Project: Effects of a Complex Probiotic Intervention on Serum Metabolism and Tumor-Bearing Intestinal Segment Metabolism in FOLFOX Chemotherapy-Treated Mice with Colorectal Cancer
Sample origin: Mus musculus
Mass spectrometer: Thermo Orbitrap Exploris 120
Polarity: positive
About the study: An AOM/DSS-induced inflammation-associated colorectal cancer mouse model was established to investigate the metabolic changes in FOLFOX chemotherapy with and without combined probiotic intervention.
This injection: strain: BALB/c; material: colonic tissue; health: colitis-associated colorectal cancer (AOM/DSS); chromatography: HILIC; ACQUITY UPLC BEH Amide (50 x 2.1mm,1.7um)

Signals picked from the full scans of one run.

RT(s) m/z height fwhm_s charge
151 90.119 5.5e5 3 -
151 416.261 5.1e5 3 -
151 230.070 5.0e5 5 -
151 270.110 5.0e5 4 -
151 248.043 4.7e5 3 -
151 271.097 4.6e5 4 -
151 374.138 4.3e5 3 -
151 71.049 4.0e5 3 -
151 360.177 3.5e5 3 -
151 419.279 3.3e5 3 -
151 349.101 3.3e5 3 -
151 402.233 3.3e5 3 -
151 144.081 3.2e5 7 -
151 126.990 3.1e5 7 -
151 348.206 3.1e5 3 -
151 160.075 3.1e5 3 -
151 236.124 3.0e5 5 -
151 134.114 2.9e5 3 -
151 350.171 2.9e5 5 -
152 209.092 2.1e6 4 1
152 182.081 1.7e6 3 -
152 290.196 1.6e6 3 -
152 274.212 1.3e6 5 1
152 343.145 1.2e6 3 -
152 74.071 1.0e6 5 -
152 320.127 9.9e5 3 -
152 254.136 9.3e5 3 -
152 256.117 7.4e5 3 -
152 192.065 7.3e5 3 -
152 299.096 6.7e5 3 -
152 446.203 6.7e5 3 -
152 359.119 6.6e5 3 -
152 304.044 6.0e5 6 -
152 207.079 5.9e5 4 -
152 375.224 4.7e5 3 -
152 398.204 3.8e5 5 -
152 373.255 3.7e5 3 -
152 214.949 3.7e5 5 -
152 782.569 3.5e5 7 -
152 168.065 3.3e5 3 -
152 760.584 2.9e5 7 -
152 231.091 2.9e5 5 -
152 249.061 2.7e5 3 -
152 99.092 3.3e6 3 -
152 242.100 2.4e6 5 -
152 142.134 1.2e6 5 -
152 202.107 9.3e5 3 -
152 651.339 8.1e5 3 1
152 430.265 6.6e5 5 -
152 162.112 4.5e5 3 -
152 125.107 4.3e5 7 -
152 302.111 4.3e5 4 -
152 184.097 3.8e5 4 -
152 203.150 3.7e5 5 -
152 300.191 3.7e5 8 -
153 191.150 1.7e6 2 -
153 315.092 6.1e5 3 -
153 268.112 5.2e5 3 -
153 154.084 3.5e5 5 -
153 490.286 2.6e5 3 -
154 349.233 3.3e6 3 -
154 144.102 3.0e6 3 -
154 247.176 2.1e6 3 -
154 280.129 1.6e6 4 1
154 299.118 1.0e6 3 -
154 261.192 7.6e5 3 -
154 202.155 3.1e5 3 -
154 216.054 2.1e6 3 -
154 200.077 2.0e6 3 -
154 130.086 1.4e6 3 -
154 352.244 1.4e6 2 -
154 266.203 1.3e6 3 -
154 165.098 4.1e5 3 -
154 416.197 2.8e5 3 -
155 277.137 3.5e5 3 -
155 241.103 3.3e5 3 -
156 247.201 1.1e6 3 -
156 222.183 8.7e5 3 -
157 148.133 3.4e5 3 -
158 243.183 1.3e6 5 -
158 394.115 6.8e5 4 -
158 205.044 5.1e5 7 -
158 296.218 5.1e5 3 -
158 361.168 4.3e5 3 -
158 307.122 3.9e5 4 -
158 326.192 3.7e5 4 -
158 416.260 3.5e5 3 -
158 162.076 2.9e5 3 -
158 397.271 4.3e5 5 -
158 132.108 4.0e5 5 -
159 104.116 1.6e6 5 -
159 236.074 6.1e5 5 -
159 665.304 2.6e5 3 -
160 303.145 9.2e5 11 -
160 328.152 6.2e5 3 -
160 329.128 3.4e5 4 -
160 147.117 3.3e5 9 -
160 152.070 3.3e5 14 -
160 294.145 3.1e5 3 -
160 237.090 3.0e5 3 -
160 168.025 4.6e5 10 -
160 399.272 3.7e5 4 -
161 179.005 2.3e6 3 -
161 148.114 1.2e6 14 -
161 184.003 7.8e5 9 -
161 506.278 6.8e5 3 -
161 247.111 6.6e5 3 -
161 260.197 5.4e5 5 -
161 199.101 2.8e5 8 -
161 408.311 2.8e5 3 -
162 663.290 6.5e5 3 1
162 253.118 3.4e5 3 -
162 279.134 3.2e5 7 -
163 72.081 2.5e6 6 -
163 99.092 1.4e6 6 -
163 307.044 4.8e5 6 -
163 117.048 4.1e5 8 -
163 221.018 3.5e5 9 -
163 291.070 3.0e5 7 -
163 158.067 3.0e5 7 -
163 413.161 2.7e5 3 -
163 232.049 2.7e6 5 1
163 104.053 2.6e6 4 1
163 268.113 2.4e6 3 1
163 337.056 1.7e6 3 -
163 321.079 1.6e6 3 1
163 284.087 1.4e6 3 -
163 470.130 1.1e6 3 1
163 248.026 1.1e6 3 -
163 362.086 9.9e5 3 -
163 230.139 8.6e5 3 -
163 229.032 7.3e5 4 -
163 343.060 7.0e5 3 -
163 345.250 6.2e5 4 -
163 359.037 5.7e5 3 -
163 194.022 4.8e5 4 -
163 102.055 4.5e5 5 -
163 270.059 4.0e5 3 -
163 176.139 3.9e5 7 -
163 261.039 3.0e5 5 -
164 240.120 3.0e6 3 -
164 159.065 1.5e6 3 -
164 435.270 1.4e6 3 1
164 254.031 1.3e6 5 1
164 112.087 1.2e6 3 -
164 256.094 1.0e6 4 -
164 322.055 7.6e5 8 -
164 321.238 7.6e5 3 -
164 300.129 5.5e5 3 -
164 306.081 5.2e5 9 -
164 206.078 3.6e5 9 -
164 306.214 3.4e5 3 -
164 1089.176 3.4e5 3 -
164 235.023 2.8e5 5 -
164 330.202 2.7e5 9 -
165 260.160 2.6e6 7 -
165 158.012 1.1e6 10 -
165 85.028 8.5e5 4 -
165 298.116 4.1e5 3 -
165 300.095 3.6e5 3 -
165 263.061 3.4e5 3 -
165 316.070 3.2e5 3 -
165 286.107 3.0e5 3 -
165 371.151 2.8e5 3 -
165 189.123 2.1e6 3 -
165 86.096 2.1e6 5 -
165 142.035 1.9e6 9 1
165 593.333 1.7e6 3 1
165 175.108 1.5e6 3 -
165 166.051 1.5e6 9 1
165 98.975 5.6e5 7 -
165 173.071 5.5e5 5 -
165 199.999 5.5e5 11 -
165 141.113 4.8e5 7 -
165 280.165 4.0e5 4 -
165 190.097 3.0e5 5 -
165 161.071 3.0e5 5 -
165 171.113 2.6e5 6 -
166 175.119 2.4e6 7 1
166 124.024 2.1e6 8 1
166 127.098 1.8e6 9 -
166 99.092 1.8e6 9 -
166 202.119 1.7e6 6 1
166 247.176 1.3e6 5 -
166 74.096 1.2e6 17 -
166 244.066 1.0e6 3 -
166 199.001 1.0e6 18 -
166 241.050 8.8e5 3 -
166 200.023 8.4e5 8 -
166 184.045 7.5e5 7 -
166 112.050 6.7e5 12 -
166 145.108 5.9e5 4 -
166 192.123 5.9e5 17 -
166 225.072 4.3e5 4 -
166 89.071 3.8e5 7 -
166 186.112 3.7e5 7 -
166 200.997 3.7e5 20 -
166 208.180 3.3e5 4 -
166 173.139 3.0e5 3 -
167 112.087 3.2e6 9 1
167 70.065 3.2e6 9 -
167 130.050 3.0e6 5 -
167 168.090 2.5e6 4 -
167 146.165 2.4e6 4 1
167 116.070 2.2e6 5 -
167 84.044 1.4e6 4 -
167 83.060 1.2e6 11 -
167 188.175 1.2e6 17 1
167 405.159 1.1e6 3 -
167 145.133 1.0e6 3 -
167 331.234 8.1e5 3 -
167 145.049 7.4e5 4 -
167 142.134 7.2e5 7 -
167 117.102 6.9e5 8 -
167 136.061 6.2e5 8 -
167 89.107 5.3e5 9 -
167 412.171 4.6e5 3 -
167 156.149 3.5e5 10 -
167 125.107 3.3e5 5 -
167 389.251 2.9e5 5 -
167 359.240 2.8e5 6 -
167 345.224 2.6e5 4 -
167 88.087 2.6e5 9 -
167 148.097 1.5e6 3 -
167 171.076 1.2e6 5 -
167 591.317 5.4e5 4 -
167 122.081 2.9e5 13 -
167 111.055 2.6e5 9 -
168 395.024 1.6e6 7 2
168 205.118 1.2e6 5 1
168 246.133 1.1e6 3 -
168 286.176 7.5e5 4 -
168 645.054 4.7e5 5 -
168 520.039 4.7e5 5 -
168 163.978 4.7e5 9 -
168 707.562 4.6e5 5 -
168 134.117 3.6e5 4 -
168 452.311 3.4e5 5 -
168 638.064 3.3e5 4 -
168 583.545 2.7e5 6 -
168 556.298 2.7e5 5 -
169 1018.150 2.7e6 3 1
169 893.135 2.3e6 3 1
169 768.121 2.1e6 3 1
169 697.101 1.7e6 3 -
169 830.628 1.5e6 3 1
169 127.021 1.5e6 4 -
169 246.145 1.3e6 4 -
169 108.011 1.3e6 4 -
169 1143.165 1.3e6 3 1
169 822.115 1.3e6 3 1
169 228.109 1.3e6 4 -
169 698.099 1.2e6 3 -
169 884.622 1.1e6 3 1
169 956.642 9.7e5 3 1
169 955.643 9.4e5 3 -
169 155.081 7.6e5 3 -
169 893.637 6.8e5 3 2
169 831.130 6.8e5 3 1
169 127.019 6.8e5 3 -
169 1080.658 6.7e5 3 2
169 697.602 6.6e5 3 -
169 643.107 6.5e5 3 -
169 768.622 6.5e5 3 1
169 947.130 6.4e5 3 1
169 630.073 6.0e5 3 -
169 822.616 5.8e5 3 -
169 393.078 5.6e5 3 -
169 1010.636 5.3e5 3 -
169 956.144 4.9e5 3 1
169 885.123 4.8e5 3 -
169 1009.636 4.8e5 3 -
169 637.066 4.5e5 5 -
169 688.587 4.5e5 3 -
169 505.057 4.1e5 3 -
169 705.614 4.0e5 3 -
169 813.602 3.8e5 3 -
169 183.076 3.6e5 9 -
169 947.629 3.5e5 3 2
169 261.164 3.3e5 7 -
169 1143.666 2.9e5 3 -
169 83.455 2.9e5 3 -
169 887.093 2.6e5 3 -
169 242.150 5.5e5 3 -
169 582.546 5.2e5 5 2
169 243.134 4.9e5 4 -
169 300.191 4.3e5 3 -
169 187.036 4.1e5 3 -
169 762.080 4.1e5 4 2
169 824.586 3.5e5 4 2
169 190.082 3.3e5 4 -
169 157.097 3.1e5 5 -
169 832.575 2.8e5 3 -
169 116.082 2.8e5 7 -
169 771.066 2.6e5 4 -
169 1023.101 2.6e5 7 -
170 168.043 1.6e6 3 -
170 274.165 1.4e6 4 1
170 168.065 1.2e6 3 -
170 207.080 9.5e5 3 -
170 270.010 8.3e5 6 -
170 269.113 6.6e5 5 -
170 396.023 5.2e5 6 -
170 457.532 5.0e5 6 1
170 201.087 4.0e5 3 -
170 332.517 4.0e5 6 -
170 148.060 3.1e5 5 -
171 72.081 3.2e6 2 -
171 387.036 2.9e6 7 2
171 127.123 1.8e6 6 1
171 773.076 1.5e6 7 1
171 388.034 1.4e6 7 2
171 189.018 1.1e6 10 -
171 230.044 1.0e6 11 1
171 648.057 8.1e5 7 1
171 84.081 7.9e5 10 -
171 574.557 6.7e5 6 2
171 575.556 5.0e5 5 2
171 304.198 4.4e5 3 -
171 294.090 4.1e5 3 -
171 97.076 3.7e5 15 -
171 512.050 3.2e5 5 2
171 413.997 1.7e6 9 1
171 398.020 1.3e6 8 1
171 398.203 1.2e6 3 -
171 276.101 9.5e5 3 -
171 314.136 9.3e5 3 -
171 120.048 9.3e5 9 -
171 664.031 4.0e5 7 -
171 789.047 3.8e5 7 -
171 102.037 3.8e5 11 -
171 274.092 3.8e5 5 -
171 361.244 3.2e5 4 -
171 718.552 3.1e5 3 1
171 898.083 2.7e5 5 -
171 129.102 2.7e5 13 -
171 914.060 2.7e5 7 -
171 131.094 2.6e5 11 -
171 656.043 2.6e5 3 -
172 493.130 3.5e6 3 1
172 243.101 3.2e6 3 1
172 120.107 2.6e6 8 -
172 204.995 1.6e6 7 -
172 523.048 1.5e6 8 1
172 618.145 1.2e6 3 -
172 148.004 1.1e6 9 -
172 743.159 9.7e5 3 -
172 143.118 8.1e5 3 -
172 539.021 7.5e5 8 -
172 288.983 6.9e5 7 -
172 325.162 6.4e5 4 -
172 868.173 4.5e5 3 -
172 119.083 4.0e5 3 -
172 202.107 3.5e5 3 -
172 102.095 3.4e5 9 -
172 147.113 2.9e5 9 -
172 585.551 2.6e5 4 -
173 398.033 1.5e6 9 1
173 265.070 1.2e6 3 1
173 330.010 1.1e6 9 -
173 246.022 1.1e6 10 -
173 314.032 1.1e6 9 -
173 200.077 5.1e5 3 -
173 120.110 4.5e5 10 -
173 377.182 3.9e5 3 -
173 390.085 3.9e5 3 -
173 241.103 3.9e5 4 -
173 219.097 3.5e5 3 -
173 257.113 3.4e5 3 -
173 201.160 2.8e5 3 -
173 274.274 2.8e5 15 -
173 237.181 1.7e6 10 1
173 352.124 1.0e6 3 1
173 233.113 7.2e5 3 -
173 334.113 4.5e5 5 -
173 310.965 3.5e5 5 -
173 219.170 3.4e5 5 -
173 419.999 3.0e5 4 -
173 207.028 2.9e5 10 -
174 137.071 3.2e6 4 1
174 278.117 8.4e5 3 -
174 121.108 6.2e5 7 -
174 371.229 5.0e5 3 -
174 242.150 4.9e5 4 -
174 223.031 4.0e5 3 -
174 212.092 3.7e5 3 -
174 120.066 3.4e5 9 -
174 264.101 3.4e5 4 -
174 420.018 3.1e5 5 -
174 435.977 3.1e5 3 -
174 374.106 2.6e5 4 -
175 162.112 1.9e6 3 -
175 310.140 9.7e5 3 -
175 329.065 9.1e5 3 -
175 557.125 7.7e5 3 -
175 169.986 7.5e5 7 -
175 316.187 6.8e5 7 -
175 281.207 3.4e5 3 -
175 371.265 3.4e5 9 -
175 165.054 3.2e6 3 -
